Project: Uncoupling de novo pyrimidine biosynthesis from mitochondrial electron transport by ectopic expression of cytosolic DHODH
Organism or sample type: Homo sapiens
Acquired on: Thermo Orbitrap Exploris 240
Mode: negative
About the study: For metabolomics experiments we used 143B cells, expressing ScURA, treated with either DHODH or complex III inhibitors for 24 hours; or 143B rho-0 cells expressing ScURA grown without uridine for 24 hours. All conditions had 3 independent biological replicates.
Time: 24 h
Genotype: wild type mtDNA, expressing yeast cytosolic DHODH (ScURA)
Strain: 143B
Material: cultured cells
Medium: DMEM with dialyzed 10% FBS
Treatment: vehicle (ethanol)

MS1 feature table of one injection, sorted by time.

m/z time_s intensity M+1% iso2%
455.097 377 7.4e5 - -
283.030 377 5.2e5 - -
319.007 377 2.6e5 - -
119.050 377 2.4e5 - -
253.999 377 2.1e5 - -
209.934 377 1.7e5 - -
113.024 377 1.3e5 - -
184.961 377 1.1e5 - -
86.000 377 9.3e4 - -
784.150 377 2.4e5 - -
96.922 378 3.3e5 - -
71.014 378 1.7e5 - -
246.053 378 1.4e5 - -
456.100 379 1.7e5 - -
108.902 379 1.1e5 - -
179.056 380 8.2e5 - -
226.864 380 2.2e5 - -
156.946 380 1.5e5 - -
166.837 380 1.5e5 - -
89.043 380 1.4e5 - -
196.065 381 4.7e5 - -
87.009 381 4.3e5 - -
76.970 381 1.0e5 - -
175.073 383 1.2e5 - -
185.155 383 1.2e5 - -
143.108 383 1.0e5 - -
285.271 385 8.2e4 - -
112.986 386 1.0e6 - -
144.970 386 8.9e4 - -
60.987 387 2.9e5 - -
348.086 387 1.2e5 - -
766.005 387 9.2e4 - -
112.986 389 1.3e6 - -
693.336 389 1.7e5 - -
290.088 389 1.6e5 - -
676.999 390 1.2e5 - -
802.671 390 8.3e4 - -
132.868 390 7.8e4 - -
837.007 390 1.8e5 99 -
185.082 390 1.1e5 - -
202.803 390 8.4e4 - -
695.998 391 2.3e5 - -
838.006 392 3.2e5 32 -
694.667 392 2.2e5 - -
498.990 392 1.2e5 - -
161.057 392 8.2e4 - -
301.983 392 7.8e4 - -
355.984 392 6.7e4 - -
287.052 393 2.2e5 - -
213.186 393 1.0e5 - -
130.051 393 8.4e4 - -
202.083 393 8.2e4 - -
217.048 394 1.0e6 - -
233.078 394 2.4e5 - -
102.056 394 6.9e4 - -
164.039 395 7.5e5 - -
60.984 395 1.1e5 - -
100.971 395 8.6e4 - -
624.995 395 7.0e4 - -
840.003 396 1.9e5 - -
273.120 396 1.8e5 - -
197.973 396 1.3e5 - -
252.942 396 1.1e5 - -
694.001 397 1.9e5 - -
497.659 397 9.1e4 - -
89.024 398 9.9e5 - -
804.003 398 1.6e5 - -
606.328 398 1.1e5 - -
553.325 398 8.6e4 - -
606.994 398 7.1e4 - -
605.661 399 9.9e4 - -
692.670 399 9.4e4 - -
837.508 399 9.3e4 - -
232.094 399 7.8e4 - -
693.335 399 7.4e4 - -
181.072 400 4.2e5 - -
142.973 400 2.9e5 - -
211.001 400 1.9e5 - -
836.674 400 1.7e5 - -
784.005 400 1.1e5 - -
697.330 400 1.0e5 - -
382.485 400 8.3e4 - -
219.045 401 1.1e6 8 -
87.009 401 7.1e5 - -
289.070 401 2.1e5 - -
696.664 401 1.5e5 - -
803.336 401 1.2e5 - -
291.067 401 9.5e4 - -
199.098 401 7.6e4 - -
292.213 401 7.1e4 - -
766.005 401 5.1e4 - -
192.051 402 9.4e4 - -
305.189 402 7.7e4 - -
116.072 402 7.6e4 - -
354.985 402 6.8e4 - -
72.943 403 1.0e6 - -
140.976 403 2.5e5 - -
195.976 403 2.5e5 - -
218.052 403 2.4e5 - -
515.992 403 1.2e5 - -
286.880 403 1.2e5 - -
144.970 403 9.4e4 - -
212.979 403 8.6e4 - -
678.996 403 8.5e4 - -
677.664 403 8.1e4 - -
500.320 403 6.6e4 - -
695.333 404 2.0e5 - -
193.979 404 1.9e5 - -
165.041 404 1.9e5 - -
321.238 404 1.3e5 - -
119.035 404 9.6e4 - -
356.982 404 9.0e4 - -
74.940 404 1.8e5 - -
839.338 404 1.6e5 - -
693.336 404 1.2e5 - -
143.035 404 6.8e4 - -
785.002 405 2.2e5 - -
783.671 405 2.0e5 - -
836.009 405 1.6e5 - -
211.084 405 1.4e5 - -
783.006 405 1.3e5 - -
498.990 405 1.2e5 - -
157.051 405 1.0e5 - -
89.970 406 1.3e5 - -
145.051 406 1.1e5 - -
785.667 406 9.2e4 - -
383.114 406 8.5e4 - -
270.216 406 6.4e4 - -
327.486 406 6.0e4 - -
70.946 407 1.2e6 - -
117.019 407 7.2e5 - -
68.996 407 4.8e5 - -
319.241 407 3.7e5 - -
291.210 407 3.3e5 - -
87.973 407 1.8e5 - -
118.993 407 1.7e5 - -
293.207 407 1.2e5 - -
330.481 407 1.1e5 - -
162.982 408 3.8e5 - -
640.998 408 1.4e5 - -
174.957 409 1.0e6 - -
87.009 409 8.2e5 - -
60.985 409 2.6e5 - -
168.989 409 1.4e5 - -
347.102 410 1.0e6 - -
131.046 410 9.4e5 - -
164.840 410 8.4e5 - -
165.837 410 5.7e5 - -
134.895 410 5.5e5 - -
132.946 410 4.7e5 - -
163.840 410 4.6e5 - -
166.835 410 3.6e5 - -
281.249 410 3.6e5 - -
167.834 410 2.6e5 - -
320.092 410 2.5e5 - -
134.943 410 2.3e5 - -
218.078 410 2.3e5 - -
96.922 410 2.3e5 - -
245.114 410 2.0e5 - -
208.935 411 1.1e6 - -
162.843 411 7.8e5 - -
418.112 411 5.6e5 - -
286.912 411 3.0e5 - -
169.098 411 2.8e5 - -
330.919 411 2.6e5 - -
195.811 411 2.4e5 - -
377.085 411 2.1e5 - -
152.884 411 1.8e5 - -
242.103 411 1.8e5 - -
166.837 411 1.6e5 - -
159.066 411 1.5e5 - -
76.970 411 1.4e5 - -
173.082 411 1.3e5 - -
99.045 411 1.1e5 - -
284.268 412 1.4e6 15 -
348.086 412 6.2e5 - -
199.170 412 4.9e5 - -
210.932 412 4.7e5 - -
328.169 412 4.2e5 - -
290.088 412 3.9e5 - -
88.004 412 3.3e5 - -
344.075 412 3.3e5 - -
326.065 412 2.9e5 - -
72.993 412 2.0e5 - -
304.016 412 1.9e5 - -
171.066 412 1.7e5 - -
102.020 412 1.6e5 - -
116.035 412 1.5e5 - -
131.071 412 1.3e5 - -
330.166 412 1.2e5 - -
346.072 412 1.1e5 - -
201.077 412 1.1e5 - -
128.035 413 7.1e5 - -
115.040 413 5.5e5 - -
227.202 413 3.4e5 - -
143.071 413 2.9e5 - -
171.103 414 4.2e5 - -
157.123 414 2.4e5 - -
271.228 414 2.3e5 - -
184.961 414 2.0e5 - -
